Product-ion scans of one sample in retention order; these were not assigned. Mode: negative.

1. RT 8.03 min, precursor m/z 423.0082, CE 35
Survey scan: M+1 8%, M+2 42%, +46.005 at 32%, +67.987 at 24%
# mass/charge	Relative
228.9889	154
248.9955	136
256.9839	141
266.9861	134
274.9930	149
276.9895	90
278.9855	999
294.9811	111
298.9922	632
302.9876	122
314.9860	201
316.9839	95
318.9988	306
322.9944	136
339.0061	83
342.9811	277
343.0008	93
362.9872	199
363.0079	88
382.9943	137
403.0001	121
423.0070	127

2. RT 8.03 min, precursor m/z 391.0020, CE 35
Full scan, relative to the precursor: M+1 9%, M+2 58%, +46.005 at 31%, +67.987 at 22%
# mass/charge	Relative
92.9954	63
178.9921	56
214.9923	64
216.9886	351
242.9869	80
244.9839	89
262.9928	100
264.9893	97
266.9855	999
282.9805	68
282.9993	86
286.9917	399
290.9875	125
302.9862	140
306.9984	121
310.9940	120
330.9808	198
331.0005	117
350.9871	147
351.0070	73
370.9930	97
390.9998	186

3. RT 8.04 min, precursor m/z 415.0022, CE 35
# mass/charge	Relative
218.9864	373
222.9982	501
240.9888	658
250.9929	880
266.9865	361
268.9832	783
270.9990	999
278.9854	530
288.9893	432
290.9854	743
291.0051	519
294.9987	400
306.9803	917
310.9915	390
311.0118	506
314.9871	415
315.0062	381
334.9748	900
334.9943	533
354.9810	812
374.9871	723
415.0003	518

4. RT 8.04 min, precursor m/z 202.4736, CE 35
# mass/charge	Relative
53.0144	83
76.0556	74
97.0172	79
99.9258	163
100.0284	71
116.9280	999
116.9952	910
117.9281	171
118.0325	78
135.0049	88
154.9921	287
182.9869	403

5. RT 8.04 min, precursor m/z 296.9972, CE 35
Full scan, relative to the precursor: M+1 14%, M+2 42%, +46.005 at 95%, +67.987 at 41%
# mass/charge	Relative
68.9954	172
112.9853	167
116.9956	88
132.9901	89
140.9954	143
180.9890	70
183.0118	346
184.0196	56
188.9959	58
190.9921	268
209.0017	97
216.9908	87
226.9936	105
228.9889	844
236.9963	93
248.9952	468
249.0093	60
256.9837	989
276.9896	811
277.0082	112
277.0269	66
296.9961	999

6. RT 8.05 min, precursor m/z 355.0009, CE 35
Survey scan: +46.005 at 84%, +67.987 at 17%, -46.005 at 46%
# mass/charge	Relative
178.9922	119
204.9887	213
210.9980	214
216.9887	165
226.9924	113
228.9887	546
231.0045	188
244.9835	239
246.9982	162
248.9951	188
264.9895	143
266.9855	999
270.9805	140
274.9933	276
286.9923	135
294.9805	720
294.9997	207
314.9868	659
315.0061	201
334.9934	289
335.0126	118
354.9997	195

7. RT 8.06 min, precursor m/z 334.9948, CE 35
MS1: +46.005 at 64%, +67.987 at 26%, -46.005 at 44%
# mass/charge	Relative
116.9953	98
170.9868	187
178.9923	190
190.9924	120
204.9893	103
210.9982	144
216.9886	209
226.9922	195
228.9888	640
231.0048	99
244.9844	152
246.9985	156
248.9957	142
254.9875	153
264.9902	119
266.9855	999
274.9934	343
294.9802	919
294.9995	285
314.9868	749
315.0064	184
334.9933	358

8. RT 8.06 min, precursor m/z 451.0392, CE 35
# mass/charge	Relative
112.9851	208
226.9921	211
240.9890	336
246.9981	781
266.9861	181
267.0042	881
278.9855	374
287.0104	999
302.9861	285
306.9807	579
307.0170	699
310.9939	185
326.9866	277
327.0234	302
330.9803	246
331.0002	231
342.9802	194
346.9926	294
350.9867	255
351.0069	187
370.9935	252
390.9807	195

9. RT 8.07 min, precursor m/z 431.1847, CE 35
# mass/charge	Relative
226.9927	550
240.9890	457
246.9985	905
256.9836	608
266.9876	474
267.0046	902
278.9852	450
282.9990	503
287.0108	900
290.9879	683
302.9862	999
306.9806	719
307.0172	631
310.9943	536
330.9807	937
331.0005	593
350.9868	783
351.0074	554
355.1673	897
370.9930	579
385.1789	669
431.1834	965

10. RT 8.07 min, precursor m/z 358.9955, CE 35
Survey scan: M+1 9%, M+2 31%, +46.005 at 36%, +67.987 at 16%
# mass/charge	Relative
92.9953	187
130.9921	78
182.9870	88
202.9923	105
204.9887	136
222.9984	80
230.9872	102
232.9838	104
250.9929	172
252.9895	123
254.9857	999
270.9990	97
274.9918	244
278.9866	348
279.0051	126
290.9861	237
298.9934	218
318.9808	362
319.0001	177
338.9871	257
339.0068	114
358.9934	312

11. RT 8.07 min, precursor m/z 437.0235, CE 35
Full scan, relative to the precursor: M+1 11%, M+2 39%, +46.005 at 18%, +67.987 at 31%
# mass/charge	Relative
112.9851	122
222.9982	92
240.9889	90
252.9887	573
266.9855	157
268.9834	154
272.9948	999
288.9889	133
290.9855	182
293.0011	660
308.9956	135
313.0077	423
316.9844	217
328.9837	123
333.0144	116
336.9905	200
356.9772	171
356.9968	189
376.9831	124
377.0033	158
396.9901	118
437.0224	94

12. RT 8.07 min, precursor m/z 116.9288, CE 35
# mass/charge	Relative
73.0292	48
99.9254	999
116.9281	868

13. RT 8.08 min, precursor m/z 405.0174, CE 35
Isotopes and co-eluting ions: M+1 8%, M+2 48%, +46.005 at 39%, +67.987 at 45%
# mass/charge	Relative
228.9890	101
238.9927	100
240.9888	999
252.9889	84
254.9859	122
260.9949	856
266.9863	86
276.9889	185
278.9857	192
281.0011	745
284.9781	93
296.9958	132
301.0075	287
304.9845	194
316.9834	106
321.0135	92
324.9903	269
344.9771	198
344.9970	182
364.9838	164
365.0032	114
385.0095	125

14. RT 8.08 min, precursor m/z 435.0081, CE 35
# mass/charge	Relative
238.9931	227
240.9888	330
266.9864	225
268.9834	373
270.9985	309
278.9854	204
286.9930	265
288.9895	433
290.9854	999
291.0053	291
306.9803	505
310.9922	490
315.0052	206
326.9862	412
330.9987	254
334.9750	434
334.9940	257
354.9806	494
355.0009	291
374.9871	527
394.9933	382
435.0051	275

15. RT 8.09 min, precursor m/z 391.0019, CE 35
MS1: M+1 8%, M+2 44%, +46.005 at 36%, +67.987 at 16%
# mass/charge	Relative
116.9953	77
216.9886	281
244.9835	124
254.9865	82
262.9929	100
264.9893	133
266.9854	999
282.9804	70
282.9990	101
286.9917	451
290.9871	96
302.9859	190
304.9826	117
306.9988	122
310.9754	71
310.9942	111
330.9808	223
331.0005	111
350.9871	178
351.0071	91
370.9933	160
390.9998	151

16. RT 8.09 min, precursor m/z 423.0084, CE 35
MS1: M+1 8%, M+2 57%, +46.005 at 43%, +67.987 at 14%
# mass/charge	Relative
112.9852	92
228.9888	181
248.9954	143
256.9834	130
266.9854	159
268.9835	118
274.9931	136
276.9895	112
278.9854	999
294.9990	92
298.9919	683
302.9874	140
314.9866	194
318.9984	333
322.9940	135
339.0055	92
342.9808	313
343.0005	95
362.9867	277
382.9937	196
402.9981	153
423.0070	98

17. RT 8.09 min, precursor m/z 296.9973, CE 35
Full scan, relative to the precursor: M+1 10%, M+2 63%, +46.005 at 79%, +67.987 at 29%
# mass/charge	Relative
68.9954	144
112.9854	121
116.9954	74
134.0744	43
140.9954	157
161.0016	56
178.9924	61
180.9899	42
183.0116	219
184.0193	49
188.9962	90
190.9922	152
193.0087	43
209.0015	73
210.9974	43
226.9933	42
228.9887	664
236.9966	75
248.9951	285
256.9836	999
276.9897	672
296.9961	951

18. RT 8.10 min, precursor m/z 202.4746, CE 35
# mass/charge	Relative
67.9535	88
74.0481	87
99.9254	151
116.9280	999
116.9952	891
117.9284	115
154.9922	373
182.9870	609

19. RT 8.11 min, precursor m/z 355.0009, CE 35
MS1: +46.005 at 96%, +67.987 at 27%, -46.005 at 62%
# mass/charge	Relative
154.9919	139
190.9923	139
204.9887	238
210.9980	187
216.9883	209
228.9886	568
231.0047	163
244.9837	249
246.9984	158
248.9949	183
254.9872	133
266.9852	999
270.9800	140
274.9928	319
286.9922	130
294.9801	930
294.9994	324
314.9865	881
315.0060	242
334.9745	151
334.9932	313
354.9995	216

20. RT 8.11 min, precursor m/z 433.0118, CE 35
# mass/charge	Relative
229.0078	326
240.9890	756
249.0138	404
256.9837	364
264.9893	291
266.9868	305
268.9837	870
269.0200	328
276.9894	345
278.9854	372
288.9897	999
292.9836	331
304.9841	290
306.9806	584
308.9961	765
312.9905	471
324.9902	304
329.0029	376
332.9970	488
352.9840	420
392.9771	376
433.0101	449

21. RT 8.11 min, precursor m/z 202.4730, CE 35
# mass/charge	Relative
64.0267	81
67.9001	87
76.0287	79
78.9986	86
86.9541	104
99.9253	178
116.9280	999
116.9952	896
117.9283	140
132.9908	93
154.9920	236
182.9867	439

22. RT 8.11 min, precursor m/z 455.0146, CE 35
# mass/charge	Relative
112.9851	141
240.9886	258
268.9831	175
286.9926	140
288.9898	110
290.9852	999
306.9802	225
306.9995	178
308.9964	128
310.9920	497
326.9861	233
328.9829	121
330.9984	378
334.9746	124
334.9944	127
351.0047	150
354.9805	379
355.0007	119
374.9865	303
375.0073	107
394.9934	203
455.0164	139

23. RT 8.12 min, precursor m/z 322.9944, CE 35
# mass/charge	Relative
92.9954	325
116.9954	127
154.9921	147
166.9921	153
178.9921	195
186.9984	80
192.9892	177
198.9987	117
204.9893	85
214.9922	215
216.9885	734
234.9985	252
242.9872	208
254.9858	542
255.0044	125
258.9803	82
262.9931	366
282.9804	999
282.9991	500
302.9867	466
303.0060	252
322.9927	280

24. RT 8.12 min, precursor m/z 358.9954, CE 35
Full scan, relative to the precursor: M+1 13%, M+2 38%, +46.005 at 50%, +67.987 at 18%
# mass/charge	Relative
92.9954	141
182.9870	82
202.9923	95
204.9890	120
230.9867	88
232.9839	131
250.9929	176
252.9893	107
254.9857	999
270.9988	141
274.9919	190
278.9864	322
279.0049	115
290.9856	305
298.9747	95
298.9935	285
299.0114	98
318.9807	370
318.9999	185
338.9869	288
339.0067	149
358.9934	340

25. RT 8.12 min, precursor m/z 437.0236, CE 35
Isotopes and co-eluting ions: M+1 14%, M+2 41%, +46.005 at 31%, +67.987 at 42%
# mass/charge	Relative
112.9852	104
240.9891	119
252.9889	650
266.9860	161
268.9838	201
272.9948	999
288.9890	220
290.9859	289
293.0011	656
308.9957	119
313.0078	454
316.9841	211
328.9834	171
333.0146	110
336.9903	217
356.9773	228
356.9971	191
376.9831	106
377.0032	169
396.9898	118
417.0182	101
437.0227	122

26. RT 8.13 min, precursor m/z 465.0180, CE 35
# mass/charge	Relative
241.0082	236
252.9891	745
261.0139	435
268.9838	318
272.9951	509
280.9835	597
281.0198	401
288.9891	255
290.9854	447
300.9899	999
301.0257	244
318.9806	466
320.9964	687
324.9908	349
336.9901	258
338.9859	255
340.9824	299
341.0027	555
361.0092	268
384.9910	245
404.9767	238
424.9840	250

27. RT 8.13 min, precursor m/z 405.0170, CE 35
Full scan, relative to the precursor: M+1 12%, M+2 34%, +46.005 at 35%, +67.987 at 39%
# mass/charge	Relative
228.9886	106
240.9885	999
254.9856	108
256.9835	94
257.0023	100
260.9946	879
276.9888	155
278.9853	242
281.0007	781
296.9949	111
301.0074	215
304.9841	233
316.9828	151
321.0139	102
324.9901	331
344.9768	208
344.9966	174
364.9826	188
365.0027	165
384.9892	114
385.0101	93
405.0150	162

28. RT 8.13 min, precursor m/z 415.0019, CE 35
# mass/charge	Relative
222.9978	446
240.9885	713
246.9984	332
250.9929	709
266.9864	310
268.9834	816
270.9987	778
278.9850	339
288.9892	454
290.9849	735
291.0049	664
306.9802	999
310.9919	451
314.9867	372
315.0052	368
326.9859	452
334.9745	819
334.9935	500
354.9806	977
374.9861	739
394.9927	387
414.9994	330

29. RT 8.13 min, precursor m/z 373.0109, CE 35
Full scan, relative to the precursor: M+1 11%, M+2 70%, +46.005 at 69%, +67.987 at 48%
# mass/charge	Relative
83.9306	155
92.9953	167
216.9885	404
226.9929	153
228.9886	999
248.9950	880
264.9888	619
266.9854	848
269.0009	641
272.9962	152
284.9951	287
286.9927	177
289.0073	244
292.9836	638
293.0030	150
304.9834	249
312.9900	675
332.9772	685
332.9966	527
352.9832	354
353.0030	361
373.0091	397

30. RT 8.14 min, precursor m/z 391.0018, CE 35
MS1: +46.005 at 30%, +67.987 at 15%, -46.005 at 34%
# mass/charge	Relative
216.9885	274
234.9989	68
244.9838	100
254.9859	65
262.9926	114
264.9890	96
266.9854	999
282.9808	84
282.9992	75
286.9917	482
290.9871	112
291.0055	79
302.9862	210
306.9990	138
310.9749	93
310.9943	107
330.9807	241
331.0006	140
350.9870	253
351.0070	71
370.9933	192
391.0000	194

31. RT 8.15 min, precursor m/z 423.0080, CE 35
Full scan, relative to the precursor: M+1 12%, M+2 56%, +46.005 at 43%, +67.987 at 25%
# mass/charge	Relative
228.9888	169
248.9951	130
256.9836	159
266.9860	145
274.9931	121
278.9853	999
294.9804	105
294.9989	94
296.9959	99
298.9919	682
302.9870	104
314.9861	187
316.9826	102
318.9985	236
322.9747	101
322.9940	139
342.9804	339
343.0005	113
362.9867	217
382.9930	148
402.9997	136
423.0067	124

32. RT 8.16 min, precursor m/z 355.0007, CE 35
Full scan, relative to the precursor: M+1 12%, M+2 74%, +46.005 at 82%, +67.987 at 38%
# mass/charge	Relative
108.9901	151
154.9922	161
204.9885	338
210.9978	235
216.9888	206
226.9921	179
228.9886	578
231.0045	224
244.9834	273
246.9981	204
248.9953	164
266.9852	999
270.9799	194
274.9929	441
286.9919	172
294.9800	971
294.9991	364
314.9865	913
315.0057	250
334.9929	415
335.0121	171
354.9995	246

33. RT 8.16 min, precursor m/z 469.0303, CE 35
# mass/charge	Relative
112.9853	171
264.9886	776
272.9950	145
278.9858	181
284.9949	999
298.9929	119
300.9896	177
302.9857	239
305.0012	999
308.9780	135
320.9955	172
325.0074	553
328.9843	256
340.9831	246
342.9813	122
344.9760	150
345.0141	408
348.9898	250
368.9769	190
368.9970	255
388.9827	159
389.0047	123

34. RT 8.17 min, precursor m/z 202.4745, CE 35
# mass/charge	Relative
99.9073	70
99.9254	147
116.9280	999
116.9952	970
117.9281	190
154.9923	166
156.1472	67
163.0001	82
182.9870	465

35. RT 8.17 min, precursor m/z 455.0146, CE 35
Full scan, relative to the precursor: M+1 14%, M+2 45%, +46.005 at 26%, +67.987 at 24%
# mass/charge	Relative
240.9889	195
268.9836	165
286.9931	99
288.9901	152
290.9854	999
306.9808	108
310.9922	441
326.9857	226
328.9836	150
330.9984	299
334.9748	126
334.9939	178
346.9929	109
351.0048	128
354.9809	256
355.0005	95
374.9865	271
375.0078	108
394.9933	170
415.0011	110
435.0056	101
455.0128	193

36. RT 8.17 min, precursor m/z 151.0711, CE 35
# mass/charge	Relative
75.0049	23
86.0510	372
87.0049	31
88.0666	999
106.0772	945
133.0597	25
135.0599	24
145.0694	21
151.0703	271

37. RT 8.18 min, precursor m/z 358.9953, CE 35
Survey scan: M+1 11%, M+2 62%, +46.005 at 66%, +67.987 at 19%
# mass/charge	Relative
92.9953	211
202.9921	144
204.9886	155
232.9836	105
242.9859	91
250.9928	175
252.9890	145
254.9855	999
258.9983	103
268.9842	96
270.9980	94
274.9920	165
278.9862	296
279.0045	125
290.9856	479
298.9933	346
299.0115	116
318.9805	538
318.9996	178
338.9866	449
339.0068	131
358.9933	374

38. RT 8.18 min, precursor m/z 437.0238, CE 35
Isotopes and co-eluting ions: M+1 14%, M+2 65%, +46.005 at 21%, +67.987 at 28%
# mass/charge	Relative
216.9886	113
240.9895	113
252.9887	583
264.9896	93
266.9857	142
268.9838	131
272.9949	999
288.9891	156
290.9854	346
293.0013	627
308.9962	118
313.0078	393
316.9845	178
328.9829	209
333.0147	140
336.9902	272
356.9774	270
356.9970	212
376.9833	234
377.0035	148
396.9891	126
397.0104	107

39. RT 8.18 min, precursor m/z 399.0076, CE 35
# mass/charge	Relative
104.9286	143
228.9887	156
234.9982	181
240.9887	147
252.9884	208
255.0044	187
266.9853	196
268.9831	139
272.9948	147
290.9853	741
294.9800	158
298.9936	267
310.9925	166
314.9865	159
318.9799	999
318.9998	259
338.9861	680
339.0060	220
358.9927	522
359.0130	136
378.9992	285
399.0068	137

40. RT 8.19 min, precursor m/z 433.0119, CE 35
# mass/charge	Relative
228.9883	321
229.0073	278
240.9885	605
256.9831	345
264.9884	332
268.9831	999
276.9888	321
278.9850	394
284.9948	286
288.9893	955
292.9832	314
306.9805	674
308.9959	678
312.9893	471
324.9897	309
328.9821	379
329.0023	358
332.9960	468
352.9834	505
353.0028	303
392.9768	307
412.9835	301

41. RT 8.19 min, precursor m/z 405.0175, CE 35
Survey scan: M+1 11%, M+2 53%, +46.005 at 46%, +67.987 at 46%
# mass/charge	Relative
228.9891	148
240.9887	999
254.9854	132
256.9833	92
260.9947	943
268.9835	114
276.9889	196
278.9852	380
281.0009	872
284.9970	92
296.9952	189
298.9925	101
301.0074	262
304.9838	259
316.9828	193
324.9902	405
344.9770	302
344.9967	217
364.9825	276
365.0030	163
384.9897	191
405.0161	150

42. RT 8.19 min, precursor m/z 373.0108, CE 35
# mass/charge	Relative
178.9922	99
216.9886	306
228.9887	565
244.9835	104
248.9950	591
254.9858	107
264.9887	367
266.9854	999
269.0010	361
282.9810	125
284.9782	103
284.9954	180
286.9917	251
289.0075	99
292.9837	409
304.9827	313
312.9900	433
332.9772	723
332.9967	394
352.9831	338
353.0029	237
373.0094	295

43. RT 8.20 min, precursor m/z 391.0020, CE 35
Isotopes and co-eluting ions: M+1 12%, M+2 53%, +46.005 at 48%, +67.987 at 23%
# mass/charge	Relative
216.9884	278
234.9985	70
244.9840	78
252.9894	66
254.9862	72
262.9928	79
264.9891	128
266.9853	999
282.9989	92
286.9916	457
290.9871	145
302.9855	227
304.9824	101
306.9983	126
310.9940	128
322.9927	60
330.9807	293
331.0005	79
350.9864	242
351.0067	76
370.9928	214
390.9995	218

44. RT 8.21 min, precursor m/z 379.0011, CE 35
# mass/charge	Relative
183.0119	147
222.9984	119
234.9983	99
240.9889	121
250.9930	229
252.9892	200
268.9836	203
270.9988	157
272.9957	137
278.9873	258
288.9900	96
290.9854	895
298.9937	333
310.9926	121
311.1682	825
318.9806	999
318.9999	204
319.0182	101
338.9868	767
339.0066	205
358.9930	518
378.9994	760

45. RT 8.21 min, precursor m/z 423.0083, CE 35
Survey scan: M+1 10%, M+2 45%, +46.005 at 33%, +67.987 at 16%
# mass/charge	Relative
228.9891	122
248.9955	103
256.9835	117
266.9856	131
274.9931	106
276.9892	105
278.9854	999
298.9919	694
302.9875	92
314.9864	213
316.9829	121
318.9982	341
322.9750	94
322.9942	114
339.0049	98
342.9806	301
343.0007	113
362.9867	287
363.0073	99
382.9934	196
402.9995	134
423.0057	221

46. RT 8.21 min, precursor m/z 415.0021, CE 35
# mass/charge	Relative
238.9928	401
240.9885	692
250.9928	926
268.9833	648
270.9988	769
274.9933	344
278.9857	395
286.9926	359
288.9892	506
290.9850	988
291.0053	626
294.9991	505
306.9802	797
310.9920	482
311.0115	454
314.9861	562
326.9857	508
334.9748	783
334.9938	500
354.9806	999
374.9864	922
394.9931	481

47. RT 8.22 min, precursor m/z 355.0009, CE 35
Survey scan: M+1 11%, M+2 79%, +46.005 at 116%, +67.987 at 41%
# mass/charge	Relative
154.9920	123
204.9888	254
210.9981	169
216.9888	143
228.9889	441
231.0044	158
244.9835	195
246.9986	212
248.9953	134
264.9897	116
266.9856	927
268.9838	123
270.9806	152
274.9932	336
286.9919	159
294.9803	780
294.9995	223
314.9867	999
315.0062	270
334.9930	367
335.0132	142
354.9993	261

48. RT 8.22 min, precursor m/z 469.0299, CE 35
# mass/charge	Relative
112.9851	155
252.9895	119
255.0043	125
264.9888	702
266.9858	139
272.9953	125
278.9856	185
284.9948	999
292.9842	134
300.9894	218
302.9865	222
305.0014	965
325.0078	598
328.9838	183
340.9828	268
342.9804	135
345.0136	340
348.9906	291
368.9764	216
368.9972	209
388.9834	186
389.0041	184

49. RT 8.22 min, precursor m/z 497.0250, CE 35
# mass/charge	Relative
171.9828	538
253.0079	373
264.9890	680
273.0138	562
284.9955	520
288.9893	378
292.9834	847
300.9901	432
302.9859	634
305.0016	373
312.9899	958
313.0265	441
330.9803	579
332.9967	999
336.9897	479
348.9900	472
350.9861	424
353.0025	778
356.9967	409
368.9766	485
373.0091	462
376.9844	531

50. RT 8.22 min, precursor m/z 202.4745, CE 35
# mass/charge	Relative
73.9872	87
78.0300	68
99.9254	184
116.9280	999
116.9952	849
117.9284	151
120.9315	98
154.9922	285
182.9870	551
192.1471	68

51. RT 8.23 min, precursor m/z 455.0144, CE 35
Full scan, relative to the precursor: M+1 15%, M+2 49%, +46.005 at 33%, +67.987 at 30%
# mass/charge	Relative
240.9889	221
268.9834	152
278.9860	127
286.9931	158
288.9894	114
290.9856	999
307.0000	132
308.9957	92
310.9922	588
314.9879	91
326.9858	219
328.9828	146
330.9984	387
334.9945	125
346.9924	135
351.0053	132
354.9809	254
374.9873	276
394.9933	240
415.0000	169
435.0073	95
455.0115	204

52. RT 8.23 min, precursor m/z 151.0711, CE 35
# mass/charge	Relative
86.0510	345
88.0666	999
106.0771	807
107.0500	38
130.9944	33
133.0598	29
151.0703	309

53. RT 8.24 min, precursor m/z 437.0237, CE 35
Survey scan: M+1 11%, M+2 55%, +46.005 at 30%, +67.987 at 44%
# mass/charge	Relative
252.9887	607
264.9889	117
266.9856	146
268.9832	128
272.9948	999
288.9891	203
290.9853	386
293.0010	583
306.9799	103
308.9955	181
313.0077	436
316.9841	247
328.9829	184
333.0139	127
336.9901	289
356.9769	367
356.9969	240
376.9828	214
377.0026	186
396.9890	218
397.0105	133
437.0222	148

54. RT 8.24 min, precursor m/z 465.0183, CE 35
# mass/charge	Relative
252.9882	543
261.0131	437
268.9839	277
272.9947	436
280.9831	664
281.0194	308
288.9892	241
290.9852	485
300.9896	999
301.0260	237
318.9798	465
320.9954	744
324.9896	243
338.9864	291
340.9816	333
341.0020	560
344.9964	292
356.9768	252
364.9834	362
404.9763	299
424.9839	296
465.0161	326

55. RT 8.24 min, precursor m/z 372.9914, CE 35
# mass/charge	Relative
192.9888	167
216.9885	306
228.9886	578
236.9786	154
242.9857	109
248.9949	504
264.9887	378
266.9854	999
269.0009	321
282.9805	146
284.9952	189
286.9918	214
289.0075	134
292.9836	391
304.9824	232
312.9899	418
332.9772	727
332.9966	441
347.1657	105
352.9832	280
353.0026	307
372.9895	195

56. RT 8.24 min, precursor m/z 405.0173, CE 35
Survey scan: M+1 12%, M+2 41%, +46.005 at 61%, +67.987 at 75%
# mass/charge	Relative
228.9892	137
238.9925	100
240.9888	901
254.9857	195
260.9947	999
266.9853	149
276.9886	301
278.9855	417
281.0009	893
296.9958	153
301.0076	258
304.9839	270
305.0025	122
316.9829	203
324.9901	447
344.9771	432
344.9965	291
364.9826	281
365.0032	249
384.9884	115
385.0093	182
405.0162	153

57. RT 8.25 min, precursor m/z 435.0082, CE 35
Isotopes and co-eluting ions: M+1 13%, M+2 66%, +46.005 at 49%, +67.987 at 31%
# mass/charge	Relative
240.9890	401
268.9830	366
278.9852	279
286.9929	290
288.9896	346
290.9855	999
306.9807	444
308.9960	212
310.9920	467
314.9868	251
326.9861	491
328.9825	285
330.9987	322
334.9750	384
334.9938	267
354.9806	623
355.0009	249
374.9872	571
375.0076	207
394.9930	337
415.0013	244
435.0053	260

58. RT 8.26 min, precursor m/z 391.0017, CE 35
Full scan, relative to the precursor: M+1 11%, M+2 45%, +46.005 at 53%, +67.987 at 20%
# mass/charge	Relative
116.9952	92
216.9886	271
234.9987	75
242.9865	76
244.9839	104
262.9930	118
264.9890	131
266.9853	999
282.9800	97
282.9988	116
286.9916	484
290.9873	135
291.0047	80
302.9858	320
306.9981	154
310.9749	83
310.9943	110
330.9806	367
331.0000	140
350.9868	370
370.9928	238
391.0000	232

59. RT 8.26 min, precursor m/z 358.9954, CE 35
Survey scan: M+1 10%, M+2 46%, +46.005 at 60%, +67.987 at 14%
# mass/charge	Relative
92.9953	136
100.9333	103
202.9923	102
222.9992	109
250.9934	232
252.9892	176
254.9858	999
258.9982	104
268.9842	125
270.9991	118
274.9919	228
278.9862	308
279.0048	172
290.9858	518
292.9828	132
298.9935	237
299.0125	102
310.9928	111
318.9809	586
319.0000	226
338.9871	446
358.9935	485

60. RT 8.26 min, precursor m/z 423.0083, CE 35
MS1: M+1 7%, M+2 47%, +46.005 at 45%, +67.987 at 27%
# mass/charge	Relative
228.9887	144
248.9949	90
256.9839	107
266.9862	115
274.9930	108
276.9888	76
278.9853	999
296.9956	89
298.9919	655
302.9879	105
314.9862	192
316.9828	81
318.9982	297
322.9936	87
334.9928	78
339.0050	73
342.9806	352
343.0002	71
362.9868	245
382.9930	204
402.9992	176
423.0066	204

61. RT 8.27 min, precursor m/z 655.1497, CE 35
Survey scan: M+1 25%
# mass/charge	Relative
78.9588	209
94.9948	25
116.9171	26
116.9284	28
155.1913	23
258.9770	112
285.1256	31
431.0294	27
447.0973	37
447.1331	974
601.6721	30
627.1515	160
655.1462	999

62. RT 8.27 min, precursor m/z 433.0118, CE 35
# mass/charge	Relative
240.9889	999
256.9836	406
260.9951	356
264.9891	501
266.9861	332
268.9836	945
276.9891	415
278.9855	452
288.9896	836
292.9836	344
306.9804	567
308.9962	769
312.9901	500
324.9901	376
326.9864	322
328.9821	498
329.0020	518
332.9961	672
352.9835	503
353.0029	365
372.9905	348
392.9775	522

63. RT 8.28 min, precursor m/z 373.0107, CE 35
# mass/charge	Relative
83.9305	141
192.9889	130
216.9886	296
228.9889	490
236.9791	116
248.9951	475
264.9889	362
266.9856	999
269.0013	269
282.9803	176
284.9951	243
286.9917	176
292.9837	374
304.9831	238
312.9901	415
329.1544	115
332.9775	842
332.9967	414
347.1646	133
352.9836	365
353.0031	217
373.0095	290

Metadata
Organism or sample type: Homo sapiens
Acquired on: Thermo Orbitrap Fusion Lumos Tribrid
Clinical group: leukemia
Material: pre-infusion CD19 CAR-T cells
Method: reversed-phase negative mode
Sample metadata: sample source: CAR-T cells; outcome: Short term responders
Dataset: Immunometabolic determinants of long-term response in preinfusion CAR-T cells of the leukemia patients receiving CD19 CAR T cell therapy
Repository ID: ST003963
